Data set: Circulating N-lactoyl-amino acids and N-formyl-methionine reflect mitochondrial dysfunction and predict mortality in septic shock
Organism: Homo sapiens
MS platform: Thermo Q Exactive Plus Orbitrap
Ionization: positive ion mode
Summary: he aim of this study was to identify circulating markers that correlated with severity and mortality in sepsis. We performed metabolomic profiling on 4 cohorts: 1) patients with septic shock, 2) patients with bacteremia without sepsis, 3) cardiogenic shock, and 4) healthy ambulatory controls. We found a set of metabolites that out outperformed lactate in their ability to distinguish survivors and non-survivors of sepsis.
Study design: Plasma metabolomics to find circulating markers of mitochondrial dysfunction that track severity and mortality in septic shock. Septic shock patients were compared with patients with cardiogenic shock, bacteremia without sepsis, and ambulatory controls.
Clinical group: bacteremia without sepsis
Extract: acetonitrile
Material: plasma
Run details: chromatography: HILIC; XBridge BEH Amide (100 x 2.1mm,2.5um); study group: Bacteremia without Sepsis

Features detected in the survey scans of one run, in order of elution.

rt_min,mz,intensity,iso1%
2.20,153.059,9.5e4,-
2.20,240.176,8.5e4,-
2.20,188.105,6.7e4,-
2.20,315.134,5.4e4,-
2.20,329.005,5.1e4,-
2.22,167.074,1.4e5,-
2.22,164.074,1.2e5,-
2.22,464.317,1.1e5,-
2.22,398.181,7.0e4,-
2.22,352.068,6.1e4,-
2.22,620.230,5.7e4,-
2.22,574.317,5.2e4,-
2.22,202.144,4.9e4,-
2.24,486.237,6.0e5,23
2.24,546.355,5.9e5,31
2.24,495.327,4.4e5,-
2.24,163.075,3.1e5,-
2.24,568.339,2.9e5,39
2.24,456.190,1.9e5,-
2.24,484.092,1.8e5,24
2.24,241.157,1.7e5,-
2.24,340.248,1.5e5,-
2.24,483.328,1.4e5,-
2.24,245.115,1.3e5,-
2.24,543.129,1.2e5,-
2.24,119.086,1.1e5,-
2.24,107.049,1.1e5,-
2.24,511.359,8.7e4,-
2.24,350.071,7.7e4,-
2.24,622.228,5.3e4,-
2.24,357.737,5.2e4,-
2.24,562.327,4.7e4,-
2.24,527.381,4.6e4,-
2.24,471.209,4.4e4,-
2.24,109.101,4.0e4,-
2.24,414.321,3.8e4,-
2.24,127.112,3.6e4,-
2.24,600.281,3.3e4,-
2.26,136.039,4.9e5,-
2.26,159.117,4.0e5,15
2.26,130.159,3.4e5,-
2.26,154.063,1.1e5,-
2.26,115.050,5.5e4,-
2.26,510.392,4.6e4,-
2.26,149.071,4.6e4,-
2.30,130.086,2.9e5,-
2.30,469.210,1.1e5,-
2.30,82.053,4.8e4,-
2.30,263.087,4.6e4,-
2.30,457.193,4.2e4,-
2.32,136.039,1.0e6,8
2.32,281.186,1.4e5,21
2.32,450.051,1.4e5,-
2.32,560.311,8.3e4,-
2.32,177.091,6.7e4,-
2.32,481.312,6.7e4,-
2.32,580.408,6.1e4,-
2.32,224.067,5.4e4,-
2.32,279.170,4.6e4,-
2.32,207.129,4.4e4,-
2.32,438.298,4.3e4,-
2.32,176.071,4.2e4,-
2.32,992.675,4.2e4,-
2.32,176.139,3.8e4,-
2.32,210.061,3.5e4,-
2.32,241.179,3.5e4,-
2.34,542.322,5.4e5,29
2.34,259.177,1.4e5,-
2.34,508.340,1.1e5,-
2.34,194.081,7.5e4,-
2.34,108.044,7.0e4,-
2.34,578.392,6.9e4,-
2.34,496.389,6.4e4,-
2.34,94.065,3.7e4,-
2.34,520.380,3.5e4,-
2.36,154.050,5.6e5,6
2.36,350.232,3.0e5,24
2.36,177.066,2.4e5,-
2.36,496.378,1.6e5,24
2.36,338.232,1.4e5,22
2.36,496.370,9.6e4,-
2.36,123.092,8.8e4,-
2.36,274.183,8.7e4,-
2.36,483.989,8.6e4,-
2.36,191.022,7.8e4,-
2.36,542.042,7.3e4,-
2.36,223.105,6.1e4,-
2.36,549.034,5.2e4,-
2.36,148.039,3.8e4,-
2.36,412.306,3.4e4,-
2.38,183.113,1.1e6,9
2.38,175.048,7.7e5,7
2.38,386.290,7.5e5,22
2.38,261.089,6.2e5,14
2.38,468.308,6.1e5,22
2.38,328.248,6.0e5,23
2.38,534.296,5.2e5,26
2.38,482.325,4.9e5,-
2.38,241.093,4.1e5,12
2.38,454.293,3.3e5,29
2.38,218.150,3.3e5,11
2.38,554.393,2.8e5,29
2.38,526.293,2.8e5,28
2.38,480.309,2.3e5,-
2.38,267.097,1.7e5,-
2.38,104.107,1.6e5,-
2.38,240.170,1.3e5,-
2.38,104.992,1.2e5,-
2.38,558.295,1.1e5,-
2.38,488.984,1.1e5,-
2.38,384.274,1.1e5,-
2.38,547.036,9.0e4,-
2.38,491.192,8.2e4,-
2.38,151.062,8.1e4,-
2.38,502.103,7.8e4,-
2.38,127.087,7.3e4,-
2.38,283.071,7.0e4,-
2.38,270.043,6.7e4,-
2.38,529.114,6.2e4,-
2.38,417.319,5.9e4,-
2.38,147.003,5.7e4,-
2.38,182.079,5.3e4,-
2.38,485.058,5.3e4,-
2.38,603.299,5.1e4,-
2.38,254.175,5.1e4,-
2.38,490.981,5.1e4,-
2.38,251.128,4.7e4,-
2.38,285.181,4.4e4,-
2.38,500.216,4.4e4,-
2.38,212.074,4.1e4,-
2.38,489.222,4.0e4,-
2.38,544.038,3.8e4,-
2.38,465.320,3.8e4,-
2.38,202.994,3.5e4,-
2.38,548.275,3.5e4,-
2.40,478.293,3.6e5,25
2.40,500.087,2.6e5,28
2.40,502.292,2.5e5,28
2.40,482.360,2.5e5,25
2.40,360.101,2.3e5,32
2.40,230.085,2.0e5,-
2.40,307.029,1.9e5,21
2.40,516.306,1.8e5,33
2.40,597.287,1.5e5,35
2.40,505.043,1.4e5,-
2.40,313.085,1.3e5,-
2.40,279.101,1.3e5,-
2.40,472.221,1.1e5,-
2.40,504.309,1.1e5,27
2.40,483.061,1.1e5,-
2.40,263.075,8.6e4,-
2.40,490.291,7.3e4,-
2.40,246.181,5.9e4,-
2.40,532.280,5.8e4,-
2.40,172.097,5.7e4,-
2.40,251.077,5.6e4,-
2.40,446.306,5.5e4,-
2.40,162.055,5.3e4,-
2.40,476.276,5.0e4,-
2.40,147.076,4.9e4,-
2.40,414.212,4.6e4,-
2.40,235.174,4.2e4,-
2.40,531.111,4.0e4,-
2.40,123.047,3.9e4,-
2.40,399.347,3.5e4,-
2.40,513.174,3.3e4,-
2.42,507.040,8.7e4,-
2.42,137.046,5.4e4,-
2.44,129.066,2.2e5,-
2.44,269.059,2.0e5,-
2.44,416.316,1.7e5,-
2.44,311.070,1.4e5,-
2.44,333.051,7.8e4,-
2.44,134.081,6.3e4,-
2.44,500.275,6.2e4,-
2.44,168.066,5.6e4,-
2.44,155.118,5.1e4,-
2.44,148.097,4.9e4,-
2.44,358.143,4.8e4,-
2.44,422.181,3.8e4,-
2.46,109.032,1.2e5,-
2.46,128.071,7.2e4,-
2.46,231.084,5.9e4,-
2.46,452.277,3.7e4,-
2.49,145.097,2.3e5,-
2.49,129.102,1.1e5,-
2.49,141.004,3.5e4,-
2.51,284.139,7.9e4,-
2.51,164.143,4.5e4,-
2.51,101.107,3.4e4,-
2.53,167.079,2.6e5,-
2.55,96.044,7.6e5,6
2.55,303.236,3.7e4,-
2.55,314.225,3.4e4,-
2.57,228.069,1.0e5,-
2.59,172.040,8.6e5,-
2.59,116.071,8.1e5,-
2.59,462.267,1.1e5,32
2.59,388.306,7.4e4,23
2.59,218.007,7.0e4,-
2.59,554.255,5.8e4,-
2.59,111.020,5.6e4,-
2.59,155.154,5.2e4,-
2.59,265.116,4.2e4,-
2.61,488.277,3.8e5,29
2.61,312.217,3.7e5,-
2.61,102.066,2.9e5,-
2.61,302.233,2.3e5,-
2.61,480.278,1.6e5,27
2.61,336.217,7.9e4,21
2.61,85.028,6.0e4,-
2.63,172.040,9.6e5,6
2.63,86.060,8.4e5,5
2.63,498.288,2.2e5,36
2.63,517.302,1.1e5,15
2.63,434.317,1.1e5,-
2.63,326.196,8.5e4,22
2.63,195.116,6.5e4,-
2.63,188.014,5.7e4,-
2.63,234.043,4.8e4,-
2.63,152.054,3.8e4,-
2.66,150.058,8.2e5,-
2.66,415.304,4.3e5,-
2.66,359.262,1.2e5,-
2.66,98.060,1.1e5,-
2.66,921.618,1.0e5,54
2.66,199.083,8.4e4,-
2.66,90.037,7.8e4,-
2.66,899.636,6.7e4,62
2.66,208.112,6.4e4,-
2.66,576.237,6.0e4,-
2.66,132.048,5.6e4,-
2.66,965.617,4.1e4,59
2.66,221.065,4.0e4,-
2.66,987.596,3.8e4,-
2.72,423.168,3.9e4,-
2.74,458.205,4.5e5,22
2.74,516.299,3.5e5,-
2.74,167.093,3.0e5,10
2.74,158.081,1.3e5,-
2.74,211.119,1.1e5,-
2.74,441.179,1.1e5,-
2.74,356.243,6.5e4,-
2.74,303.149,3.7e4,-
2.78,358.259,5.4e5,-
2.78,467.348,5.0e5,-
2.78,300.217,1.5e5,20
2.78,142.061,1.2e5,-
2.78,291.253,1.1e5,16
2.78,245.095,1.0e5,-
2.78,235.119,9.1e4,-
2.78,510.259,7.7e4,-
2.78,416.306,7.3e4,-
2.78,267.077,7.2e4,-
2.78,199.108,6.0e4,-
2.78,290.223,4.8e4,-
2.78,229.144,3.6e4,-
2.78,579.263,3.5e4,-
2.80,128.082,5.3e5,6
2.80,293.242,2.4e5,-
2.80,512.335,2.4e5,-
2.80,85.028,1.2e5,-
2.80,291.251,8.5e4,20
2.80,146.081,7.3e4,-
2.80,291.258,4.7e4,-
2.80,248.168,4.5e4,-
2.80,424.306,3.6e4,-
2.84,198.062,6.0e4,-
2.84,212.103,4.7e4,-
2.86,132.987,2.7e5,-
2.86,140.082,2.2e5,-
2.86,271.165,2.2e5,14
2.86,135.997,1.5e5,-
2.86,85.028,1.2e5,-
2.86,313.219,1.1e5,12
2.86,137.046,1.1e5,-
2.86,290.230,7.2e4,-
2.86,167.074,7.1e4,-
2.86,535.321,6.7e4,-
2.86,127.050,3.3e4,-
2.88,538.281,3.0e5,32
2.88,560.263,1.3e5,29
2.88,360.274,8.0e4,26
2.88,513.338,6.0e4,-
2.88,285.071,4.3e4,-
2.88,263.089,4.3e4,-
2.90,139.988,7.9e4,-
2.90,150.128,5.4e4,-
2.90,502.232,3.5e4,-
2.90,300.134,3.3e4,-
2.93,496.383,1.3e5,26
2.93,81.045,1.1e5,-
2.93,194.085,4.6e4,-
2.93,247.108,3.9e4,-
2.95,245.186,5.8e4,-
2.97,197.084,4.6e4,-
2.99,151.062,1.1e6,7
2.99,166.073,1.5e5,-
2.99,215.070,5.2e4,-
2.99,477.213,3.9e4,-
3.01,283.104,5.6e5,11
3.01,154.061,4.7e5,7
3.01,495.379,4.6e5,-
3.01,508.375,3.7e5,30
3.01,141.139,2.0e5,10
3.01,479.229,1.8e5,35
3.01,468.352,1.5e5,-
3.01,293.147,1.1e5,-
3.01,143.082,8.1e4,-
3.01,185.092,7.8e4,-
3.01,101.071,6.4e4,-
3.01,187.108,4.8e4,-
3.01,155.070,4.1e4,-
3.01,943.600,3.5e4,-
3.01,135.092,3.4e4,-
3.03,583.255,6.2e5,-
3.03,305.086,5.3e5,11
3.03,308.085,4.8e5,11
3.03,341.157,3.8e5,14
3.03,286.104,3.5e5,13
3.03,494.285,2.6e5,36
3.03,324.059,2.5e5,13
3.03,321.060,1.9e5,11
3.03,136.062,1.7e5,-
3.03,359.125,1.4e5,19
3.03,246.109,7.9e4,-
3.03,582.246,7.5e4,-
3.03,581.239,7.4e4,-
3.03,386.124,6.6e4,-
3.03,430.162,6.0e4,-
3.03,335.067,5.5e4,-
3.03,583.757,4.6e4,-
3.03,605.237,4.6e4,32
3.03,312.126,4.4e4,-
3.03,375.099,4.2e4,-
3.03,200.005,4.1e4,-
3.03,290.175,3.9e4,-
3.03,344.157,3.9e4,-
3.03,289.071,3.6e4,-
3.03,422.195,3.4e4,-
3.03,216.123,3.4e4,-
3.05,200.997,1.9e5,-
3.05,145.076,9.7e4,-
3.05,288.088,5.2e4,-
3.07,128.954,2.1e5,-
3.07,107.967,1.2e5,-
3.07,279.132,1.1e5,-
3.07,308.185,5.9e4,-
3.07,144.928,5.2e4,-
3.07,218.048,3.5e4,-
3.07,197.001,3.3e4,-
3.10,231.084,3.5e5,9
3.10,174.998,2.8e5,-
3.10,104.992,2.2e5,-
3.10,305.197,9.9e4,-
3.10,398.078,8.1e4,-
3.10,224.030,8.0e4,-
3.10,190.972,4.6e4,-
3.12,159.028,9.1e5,-
3.12,174.103,2.7e5,-
3.12,175.002,1.8e5,-
3.14,182.104,2.0e5,-
3.14,443.129,1.7e5,-
3.14,127.123,1.2e5,-
3.14,664.290,8.2e4,-
3.16,376.096,9.2e5,17
3.16,421.147,7.3e5,26
3.16,122.081,6.6e5,-
3.16,444.223,5.3e5,-
3.16,186.076,3.3e5,-
3.16,257.150,2.8e5,18
3.16,190.050,2.6e5,-
3.16,584.259,2.6e5,19
3.16,437.121,2.6e5,-
3.16,180.066,2.2e5,-
3.16,105.034,2.1e5,-
3.16,267.009,2.1e5,-
3.16,313.085,2.0e5,-
3.16,125.071,1.9e5,-
3.16,226.069,1.7e5,-
3.16,223.097,1.6e5,-
3.16,149.071,1.2e5,-
3.16,138.043,1.0e5,-
3.16,132.066,9.4e4,-
3.16,324.967,6.3e4,-
3.16,181.061,6.3e4,-
3.16,89.035,4.5e4,-
3.16,89.071,4.0e4,-
3.16,282.983,3.5e4,-
3.18,257.113,8.9e5,12
3.18,80.948,6.6e5,-
3.18,245.077,5.3e5,-
3.18,138.055,4.8e5,-
3.18,563.380,3.1e5,-
3.18,114.106,3.1e5,-
3.18,188.071,2.6e5,-
3.18,308.070,2.4e5,-
3.18,82.945,2.2e5,-
3.18,245.027,2.0e5,-
3.18,96.922,1.8e5,-
